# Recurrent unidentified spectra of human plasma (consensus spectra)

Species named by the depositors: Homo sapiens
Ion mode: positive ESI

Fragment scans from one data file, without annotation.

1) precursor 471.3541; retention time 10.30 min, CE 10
470.9309:1 471.3538:100

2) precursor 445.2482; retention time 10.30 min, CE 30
60.0441:11 70.0649:5 72.0805:16 86.0962:100 87.0550:4 87.0995:4 88.0391:6 106.0496:31 120.0805:4 201.1232:3 219.1337:11 234.1235:7 254.1496:4 418.2195:6

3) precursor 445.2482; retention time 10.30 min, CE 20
60.0441:8 72.0805:5 86.0962:100 87.0550:4 87.0995:5 88.0390:7 106.0496:50 201.1231:4 219.1337:29 234.1235:13 262.1183:4 336.1848:3 392.7267:7 418.2196:10

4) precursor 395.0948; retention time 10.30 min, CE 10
219.0625:4 366.9235:4 395.0946:100

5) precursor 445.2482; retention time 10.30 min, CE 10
86.0960:8 106.0495:17 219.1336:17 234.1232:4 262.1182:7 378.7291:3 392.7266:28 393.2281:11 393.7292:2 418.2194:9 419.2226:2 436.2425:6 436.7376:4 445.2476:100

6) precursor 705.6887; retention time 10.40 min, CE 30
72.0796:18 110.0701:100 141.1011:7 169.0960:9 186.1226:68 214.1176:8 225.0972:22 333.1661:24 351.1767:24 628.6473:11 628.9822:9 634.6510:19 634.9854:19 635.3189:10

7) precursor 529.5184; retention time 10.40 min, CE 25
60.0437:64 86.0958:35 88.0387:13 106.0493:100 110.0707:15 157.0602:33 175.0708:26 186.1232:31 193.0814:65 214.1181:8 333.1667:8 351.1772:15 520.5131:8 520.7634:9

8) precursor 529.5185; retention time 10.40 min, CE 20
60.0433:45 86.0954:21 88.0383:9 106.0489:100 157.0599:23 175.0705:23 186.1229:12 193.0811:76 520.5129:36 520.7635:36 521.0140:24 521.2644:10 525.0157:13 525.2663:15

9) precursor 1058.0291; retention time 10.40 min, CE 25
110.0693:1 196.0333:2 275.9900:9 333.1659:1 351.1762:3 438.2083:1 559.3074:2 778.8773:2 779.3791:2 1049.0240:1 1049.5170:2 1050.0157:1 1050.5208:1 1058.0286:100

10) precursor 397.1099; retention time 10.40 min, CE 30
111.0442:60 122.0271:22 129.0547:36 129.0911:24 151.9835:22 157.0859:63 175.0965:23 177.9991:38 180.0656:43 198.0761:52 232.0638:47 241.0311:45 276.0900:100 278.1056:23

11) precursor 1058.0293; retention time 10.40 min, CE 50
70.0635:17 72.0791:15 83.0587:7 93.0431:5 110.0696:100 112.0853:5 127.0850:6 141.1006:5 155.0799:12 186.1222:7 219.1225:8 225.0967:8 254.1484:5 333.1657:5

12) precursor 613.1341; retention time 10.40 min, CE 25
241.0021:4 281.0810:10 299.0915:89 300.0949:5 317.1020:31 371.0075:6 403.1175:3 429.0968:100 430.1000:10 447.1073:56 448.1106:6 464.9183:3 465.1179:23 482.9252:6

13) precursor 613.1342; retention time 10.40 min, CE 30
222.9914:3 241.0020:7 271.0965:3 281.0809:13 299.0915:100 300.0949:5 317.1020:32 403.1176:3 429.0968:37 430.1001:4 447.1074:12 465.1179:3 482.9248:2

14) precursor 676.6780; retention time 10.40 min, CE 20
110.0693:2 186.1220:6 214.1171:3 333.1658:2 351.1763:6 438.2084:1 605.6404:11 605.9747:10 606.3085:5 606.6418:1 670.6747:3 671.0046:5 671.3379:4 676.6775:100

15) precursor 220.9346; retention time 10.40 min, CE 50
55.9342:39 56.9646:100 72.9369:6 84.9595:32 90.9476:12 91.0540:10 97.9911:7 102.9701:9 105.0696:7 114.9713:9 116.0018:13 134.0123:19 174.9848:47 198.0008:8

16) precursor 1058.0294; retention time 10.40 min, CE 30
110.0694:48 186.1219:13 196.0327:9 225.0965:15 254.1481:9 275.9897:22 333.1652:24 351.1759:39 438.2081:17 491.2348:9 559.3072:16 778.8769:11 1049.5194:11 1058.0284:100

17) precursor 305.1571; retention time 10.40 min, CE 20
305.1570:100 305.2466:3

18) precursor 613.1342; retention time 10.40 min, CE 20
281.0811:2 299.0915:24 317.1021:9 371.0077:5 429.0968:70 430.0999:7 447.1073:100 448.1104:10 464.9184:4 465.1179:54 466.1213:5 482.9264:5

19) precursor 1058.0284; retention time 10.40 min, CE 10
275.9890:1 1058.0280:100

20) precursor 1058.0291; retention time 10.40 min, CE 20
275.9893:10 276.9915:1 1050.0175:1 1058.0283:100

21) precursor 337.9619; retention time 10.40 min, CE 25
258.0049:100 259.0083:5 276.0155:22 297.8753:5 315.8856:15 319.9753:8 337.9619:3

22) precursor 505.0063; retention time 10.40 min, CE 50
60.0445:10 70.0653:100 84.0445:49 84.0809:36 86.0965:68 101.0711:14 102.0551:16 129.0659:7 129.1023:47 183.1492:14 197.1285:21 215.1390:12 240.1344:11 246.1559:10

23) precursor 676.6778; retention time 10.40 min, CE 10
676.6776:100 677.0116:100

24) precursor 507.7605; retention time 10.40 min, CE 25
60.0434:26 72.0798:6 86.0955:78 87.0989:5 88.0384:15 106.0490:100 110.0704:8 186.1229:17 214.1179:5 219.1334:11 305.1580:7 351.1772:10 503.2573:5 503.5081:7

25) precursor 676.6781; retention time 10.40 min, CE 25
110.0700:11 186.1226:21 351.1767:13 599.6371:8 599.9715:8 605.6406:47 605.9748:43 606.3087:24 606.6428:10 670.6741:8 671.0054:17 671.3384:14 671.6719:8 676.6778:100

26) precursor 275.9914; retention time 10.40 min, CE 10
57.0701:2 71.0857:2 149.0234:2 175.0965:1 196.0345:18 230.0482:1 235.0087:4 236.0001:1 252.9695:2 253.0194:10 253.9712:1 254.0225:1 270.9801:2 275.9913:100

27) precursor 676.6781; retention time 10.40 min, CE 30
72.0783:19 110.0689:100 186.1216:77 225.0964:22 333.1655:28 351.1761:30 599.6368:36 599.9710:37 600.3048:19 605.6405:87 605.9745:79 606.3085:41 671.0053:17 676.6777:34

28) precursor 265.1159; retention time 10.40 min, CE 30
56.9650:100 58.0653:41 84.0446:25 86.0966:44 132.1020:27 149.0234:37 152.0319:46 197.0122:41 197.1285:20 215.0227:23 222.9914:22 229.1335:18 241.0019:50 247.1441:19

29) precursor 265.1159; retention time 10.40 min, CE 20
56.9650:4 58.0653:9 86.0966:4 132.1020:4 149.0234:9 152.0319:29 197.1285:5 215.0228:4 222.9915:3 241.0020:27 242.0055:8 243.1339:6 247.1442:6 265.1160:100

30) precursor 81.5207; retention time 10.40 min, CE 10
53.0386:2 54.0339:2 56.9649:97 70.0127:14 79.0180:100 79.0543:2
